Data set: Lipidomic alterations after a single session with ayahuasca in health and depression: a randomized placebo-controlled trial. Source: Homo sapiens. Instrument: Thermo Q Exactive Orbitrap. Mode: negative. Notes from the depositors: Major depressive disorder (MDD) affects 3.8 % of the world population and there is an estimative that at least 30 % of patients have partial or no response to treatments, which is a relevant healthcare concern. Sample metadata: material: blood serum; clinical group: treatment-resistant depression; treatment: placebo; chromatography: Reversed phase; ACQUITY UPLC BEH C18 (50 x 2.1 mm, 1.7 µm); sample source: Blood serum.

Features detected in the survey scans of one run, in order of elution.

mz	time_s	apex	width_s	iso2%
241.0718	763	3.1e5	16	-
341.2227	763	2.4e5	24	-
465.2258	763	2.4e5	7	-
281.1746	763	2.3e5	4	-
282.9810	763	2.3e5	14	-
329.1969	763	1.9e5	4	-
216.9919	764	2.7e5	4	-
277.1290	764	1.9e5	4	-
141.0112	764	2.4e5	12	-
533.2962	764	2.1e5	6	-
128.0354	765	2.4e5	5	-
361.0120	765	2.3e5	14	-
452.2138	765	2.1e5	9	-
409.1992	765	2.0e5	7	-
221.1546	765	1.9e5	7	-
236.9712	766	2.8e5	70	-
424.1790	766	2.7e5	19	-
253.1437	766	2.4e5	4	-
214.1086	766	2.3e5	12	-
359.2439	766	2.2e5	13	-
284.9905	766	2.1e5	14	-
353.1988	766	2.0e5	8	-
401.2542	766	1.7e5	4	-
307.0955	766	3.9e5	44	-
399.2028	766	2.8e5	7	-
243.1965	766	2.2e5	3	-
379.1978	766	2.2e5	10	-
172.1060	766	1.9e5	7	-
343.0369	767	2.8e5	35	-
381.2046	767	2.3e5	22	-
387.2752	767	1.8e5	5	-
411.1790	768	3.2e5	102	-
361.9892	768	2.0e5	7	-
469.2207	768	1.9e5	6	-
313.1749	769	3.4e5	54	-
561.3265	769	2.4e5	13	-
357.1554	769	2.1e5	9	-
282.2523	769	1.9e5	4	-
166.0872	769	1.7e5	6	-
275.1137	769	1.6e5	6	-
127.0764	769	4.0e5	101	-
423.1791	769	3.8e5	47	-
204.0263	769	2.7e5	14	-
320.1099	769	2.3e5	8	-
192.1393	769	2.2e5	4	-
135.0451	769	2.1e5	15	-
387.2387	769	2.1e5	4	-
293.0799	770	2.6e5	31	-
395.1657	770	2.3e5	13	-
436.1822	770	2.0e5	7	-
328.1681	770	1.9e5	4	-
215.0097	770	1.8e5	5	-
279.1005	771	2.5e5	20	-
323.0904	771	2.5e5	8	-
256.2002	771	2.4e5	6	-
411.1620	771	2.1e5	6	-
267.1239	771	2.0e5	9	-
144.1109	771	1.8e5	4	-
311.1268	771	3.0e5	94	-
319.1398	771	2.6e5	15	-
381.1319	771	2.3e5	11	-
137.0608	771	2.0e5	13	-
405.2130	771	1.9e5	4	-
253.1436	771	1.8e5	6	-
413.3269	771	1.5e5	4	-
537.4884	772	1.7e5	6	-
339.1577	773	2.7e5	28	-
299.2228	773	2.4e5	19	-
117.9287	773	2.4e5	27	-
141.0921	773	2.2e5	6	-
395.1478	773	2.1e5	6	-
349.1421	774	3.2e5	64	-
353.1733	774	3.0e5	40	-
334.9705	774	2.5e5	22	-
383.1433	774	4.8e5	35	-
519.1488	774	3.7e5	66	-
447.2232	774	2.6e5	5	-
455.2052	774	2.4e5	14	-
439.2103	774	2.2e5	12	-
287.0445	774	1.7e5	5	-
349.1059	774	1.7e5	7	-
323.1265	775	2.7e5	24	-
549.5252	775	2.1e5	4	-
101.0608	775	2.1e5	17	-
471.2592	775	1.9e5	6	-
260.9462	776	4.2e5	15	-
670.5735	776	3.8e5	51	-
309.1111	776	3.7e5	39	-
465.2256	776	3.1e5	8	-
438.1981	776	2.9e5	26	-
511.3302	776	2.9e5	22	-
385.1871	776	2.6e5	28	-
335.2358	776	2.5e5	14	-
208.0155	776	2.5e5	8	-
341.2061	776	2.5e5	6	-
435.2150	776	2.4e5	3	-
391.1529	776	2.2e5	8	-
325.1060	776	2.0e5	15	-
101.9337	776	2.0e5	8	-
377.1373	776	1.8e5	6	-
467.3740	776	1.8e5	6	-
335.1266	776	3.9e5	13	-
321.1110	776	3.3e5	15	-
253.1076	776	2.6e5	26	-
311.1499	776	1.9e5	6	-
381.1684	777	3.2e5	74	-
179.9555	777	2.8e5	21	-
287.9943	777	2.5e5	49	-
392.1563	777	2.5e5	16	-
449.1951	777	2.0e5	6	-
233.1030	777	1.9e5	8	-
409.3318	777	1.9e5	5	-
269.1031	777	1.8e5	18	-
367.1340	777	1.8e5	6	-
363.1577	777	1.7e5	8	-
541.3230	778	4.1e5	31	-
509.2520	778	3.0e5	14	-
355.1526	778	3.0e5	34	-
341.1370	778	3.7e5	78	-
397.1618	778	3.2e5	58	-
155.9111	778	3.0e5	11	-
437.1949	778	2.7e5	41	-
157.9082	778	2.0e5	11	-
487.2548	778	1.9e5	9	-
153.0227	778	1.8e5	9	-
144.1111	778	1.8e5	5	-
451.2107	779	4.7e5	23	-
396.1461	779	4.5e5	38	-
484.3124	779	4.1e5	18	-
144.8696	779	3.0e5	13	-
259.0823	779	2.7e5	21	-
232.9120	779	2.6e5	6	-
328.1683	779	2.1e5	8	-
125.0971	779	2.1e5	6	-
367.1163	779	1.9e5	6	-
302.9990	779	1.8e5	8	-
422.3025	779	1.7e5	6	-
419.2651	779	1.5e5	7	-
369.1271	780	4.6e5	25	-
211.9532	780	4.1e5	13	-
206.9745	780	3.8e5	18	-
295.0953	780	3.5e5	61	-
481.2208	780	2.1e5	18	-
311.2591	780	1.9e5	11	-
367.2851	780	1.7e5	4	-
514.3043	781	4.3e5	24	-
200.9047	781	2.5e5	8	-
320.1098	781	2.3e5	6	-
243.1964	781	2.3e5	11	-
293.1163	781	2.1e5	11	-
453.1905	781	1.7e5	5	-
243.0873	781	3.1e5	95	-
684.5972	781	2.3e5	8	-
371.2436	781	1.7e5	5	-
171.8887	782	4.8e5	16	-
241.0719	782	2.8e5	8	-
146.8667	782	2.6e5	10	-
363.1218	782	2.4e5	11	-
465.1897	782	2.3e5	6	-
253.1440	782	2.2e5	8	-
175.0012	782	2.0e5	8	-
385.2595	782	1.9e5	4	-
399.2028	782	1.7e5	9	-
329.1247	782	1.5e5	5	-
485.3066	783	4.4e5	34	-
173.0041	783	4.3e5	28	-
173.8856	783	3.7e5	16	-
351.1215	783	3.6e5	103	-
395.1836	783	3.2e5	55	-
231.1237	783	2.6e5	34	-
281.0366	783	2.0e5	6	-
445.2078	783	2.0e5	13	-
489.2477	784	2.9e5	31	-
309.2049	784	2.2e5	6	-
315.2538	784	2.1e5	15	-
165.0668	784	1.9e5	18	-
455.2056	784	1.9e5	7	-
204.9937	784	3.5e5	24	-
561.2872	784	2.7e5	6	-
433.2441	784	2.6e5	15	-
517.3005	784	2.2e5	16	-
243.8993	784	2.0e5	4	-
297.1350	784	1.8e5	4	-
197.9301	785	4.0e5	31	-
357.1558	785	3.0e5	17	-
531.2820	785	2.2e5	12	-
285.2708	785	1.9e5	6	-
447.2707	785	1.9e5	4	-
457.2450	786	2.2e5	16	-
450.1980	786	1.8e5	6	-
158.9391	786	1.8e5	6	-
498.1701	786	1.4e5	4	-
618.2983	786	4.7e5	6	-
479.3228	786	2.2e5	9	-
503.2859	786	1.9e5	4	-
112.0768	786	1.7e5	5	-
457.2807	786	1.7e5	6	-
214.1531	786	1.7e5	6	-
323.0213	787	2.8e5	21	-
144.1110	787	2.2e5	18	-
130.9921	788	3.9e5	12	-
491.2461	788	2.5e5	14	-
253.1075	788	2.5e5	4	-
241.0566	788	2.0e5	4	-
441.9423	788	3.1e5	18	-
365.9559	788	2.9e5	11	-
264.1604	788	2.7e5	5	-
182.9499	788	2.6e5	24	-
473.2387	788	2.3e5	11	-
283.1183	788	2.1e5	13	-
135.0451	789	2.3e5	13	-
125.0431	790	3.2e5	17	-
299.1132	790	2.2e5	8	-
311.2229	790	2.2e5	9	-
145.0869	790	2.0e5	10	-
139.0764	790	2.0e5	6	-
140.9720	790	1.6e5	7	-
359.9392	791	4.2e5	19	-
209.0671	791	4.1e5	28	-
470.2795	791	4.1e5	23	-
241.1807	791	2.8e5	6	-
127.0400	791	2.6e5	44	-
416.9203	791	2.5e5	16	-
496.9266	791	2.4e5	7	-
206.9945	791	2.3e5	5	-
425.0532	791	2.3e5	14	-
141.0615	791	2.1e5	7	-
340.9342	791	1.9e5	9	-
149.0093	791	1.8e5	4	-
338.9371	791	3.8e5	14	-
307.9979	791	3.1e5	4	-
203.0092	791	2.8e5	22	-
146.0540	791	2.7e5	17	-
220.9808	791	2.4e5	9	-
489.2705	791	2.4e5	8	-
327.1448	791	2.3e5	19	-
168.0301	791	2.1e5	5	-
141.0222	792	4.5e5	7	-
198.9755	792	4.4e5	16	-
306.0265	792	4.2e5	15	-
390.0006	792	3.7e5	18	-
187.0612	792	3.6e5	58	-
547.9896	792	3.3e5	15	-
225.9945	792	3.1e5	15	-
364.9787	792	3.0e5	12	-
125.0972	792	2.5e5	8	-
561.3266	792	2.3e5	13	-
592.2810	792	2.3e5	5	-
141.0532	792	2.2e5	16	-
405.2130	792	2.0e5	17	-
452.2142	792	1.9e5	4	-
301.0775	793	3.9e5	18	-
354.0136	793	3.7e5	18	-
241.0700	793	2.8e5	14	-
197.0820	793	2.7e5	19	-
194.9886	793	2.6e5	13	-
255.0489	793	2.3e5	9	-
422.9908	793	2.2e5	4	-
201.1496	793	2.0e5	9	-
269.1394	793	1.8e5	11	-
141.0124	793	4.1e5	11	-
334.9173	793	3.1e5	11	-
282.9758	793	2.7e5	6	-
250.9171	793	2.6e5	18	-
551.0322	793	2.5e5	8	-
449.0976	793	2.2e5	9	-
183.1027	793	1.7e5	5	-
169.0506	794	3.0e5	24	-
593.2767	794	2.7e5	21	-
247.1186	794	2.6e5	4	-
503.2859	794	2.3e5	6	-
317.1242	794	2.3e5	11	-
343.2122	794	2.1e5	4	-
150.0019	794	1.9e5	17	-
465.4306	794	1.7e5	4	-
210.9317	794	1.5e5	5	-
602.9734	795	4.1e5	14	-
300.0807	795	4.1e5	26	-
231.0873	795	3.2e5	85	-
196.9515	795	2.6e5	27	-
399.2026	795	2.3e5	6	-
325.2009	795	2.1e5	15	-
473.2390	795	2.0e5	8	-
596.9568	796	4.5e5	17	-
613.0023	796	3.1e5	11	-
149.0095	796	2.7e5	4	-
277.9362	796	2.7e5	31	-
376.9537	796	2.6e5	16	-
257.0520	796	2.3e5	17	-
275.9649	796	2.1e5	6	-
131.0713	796	2.1e5	9	-
445.2081	796	1.9e5	7	-
440.9647	796	4.7e5	16	-
742.5390	796	4.4e5	21	-
318.0367	796	3.2e5	14	-
443.0453	796	3.1e5	21	-
199.0611	796	2.9e5	28	-
224.9929	796	2.9e5	11	-
229.0449	796	1.9e5	4	-
541.9731	797	4.4e5	14	-
224.0233	797	3.5e5	18	-
225.0379	797	3.2e5	13	-
516.9346	797	3.2e5	8	-
242.0281	797	3.1e5	8	-
286.0030	797	2.8e5	39	-
543.2836	797	2.8e5	22	-
385.0426	797	2.6e5	6	-
127.9965	797	2.4e5	16	-
937.8968	797	2.4e5	12	-
550.9207	797	2.2e5	10	-
258.9841	798	3.5e5	37	-
315.0398	798	3.3e5	9	-
560.9885	798	2.8e5	14	-
385.0021	798	2.7e5	21	-
297.0080	798	2.4e5	7	-
522.9681	798	2.3e5	11	-
309.0317	798	4.7e5	26	-
520.2808	798	4.6e5	22	-
414.9231	798	4.5e5	16	-
424.9524	798	4.5e5	9	-
274.9715	798	3.8e5	15	-
208.9347	798	3.7e5	14	-
193.9619	798	3.6e5	29	-
342.9488	798	3.2e5	15	-
250.9815	798	2.5e5	13	-
150.0559	798	2.4e5	7	-
529.0383	798	2.4e5	15	-
145.0870	798	2.0e5	6	-
361.0428	798	2.0e5	5	-
340.9868	798	1.9e5	3	-
455.0130	798	1.9e5	8	-
615.3236	799	3.8e5	13	-
389.0765	799	3.2e5	16	-
623.9759	799	2.9e5	9	-
396.9305	799	2.5e5	12	-
314.9275	799	2.3e5	5	-
289.1659	799	1.9e5	9	-
332.9203	800	4.4e5	21	-
351.0159	800	3.2e5	15	-
401.9997	800	3.2e5	11	-
709.0211	800	3.0e5	12	-
506.9552	800	2.9e5	6	-
367.9967	800	2.8e5	8	-
684.5976	800	2.7e5	6	-
328.8847	800	2.6e5	12	-
141.0236	800	4.7e5	9	-
366.0334	800	4.1e5	15	-
205.9619	800	3.7e5	11	-
546.0185	800	3.3e5	19	-
523.3305	800	3.0e5	11	-
285.9938	800	2.8e5	10	-
433.0188	800	2.8e5	9	-
264.1606	800	2.6e5	14	-
172.1423	800	2.3e5	14	-
260.9814	800	1.9e5	9	-
580.9696	801	3.4e5	11	-
678.9571	801	3.4e5	18	-
150.0018	801	3.0e5	12	-
283.1187	801	2.2e5	5	-
347.1706	801	2.1e5	4	-
376.1956	801	1.7e5	6	-
560.9495	801	1.7e5	4	-
408.9064	801	1.5e5	6	-
383.0142	802	4.7e5	18	-
380.0325	802	4.1e5	27	-
519.0311	802	4.1e5	18	-
213.0768	802	3.9e5	32	-
670.5736	802	3.9e5	14	-
687.5720	802	3.5e5	14	-
465.0167	802	2.4e5	6	-
217.0886	803	4.7e5	10	-
483.0013	803	4.3e5	14	-
209.0043	803	4.1e5	16	-
416.9738	803	3.8e5	19	-
129.9757	803	3.7e5	19	-
462.9687	803	3.2e5	7	-
500.9383	803	2.5e5	6	-
125.0430	803	2.2e5	8	-
159.9787	803	2.2e5	9	-
610.9948	803	3.6e5	9	-
183.0329	803	3.1e5	16	-
173.9574	803	2.6e5	10	-
418.9352	803	2.6e5	4	-
498.9657	804	4.3e5	11	-
754.9362	804	3.8e5	12	-
189.9795	804	3.3e5	18	-
738.9593	804	3.0e5	9	-
256.9459	804	2.5e5	12	-
352.9781	804	2.4e5	6	-
255.9487	804	2.2e5	6	-
188.9717	805	4.0e5	8	-
569.9508	805	3.5e5	12	-
542.9914	805	3.1e5	13	-
206.9804	805	2.9e5	18	-
301.0020	805	2.8e5	17	-
276.9313	805	2.5e5	11	-
510.9662	805	2.2e5	11	-
552.9705	806	4.7e5	10	-
672.9339	806	4.6e5	9	-
832.9119	806	3.9e5	7	-
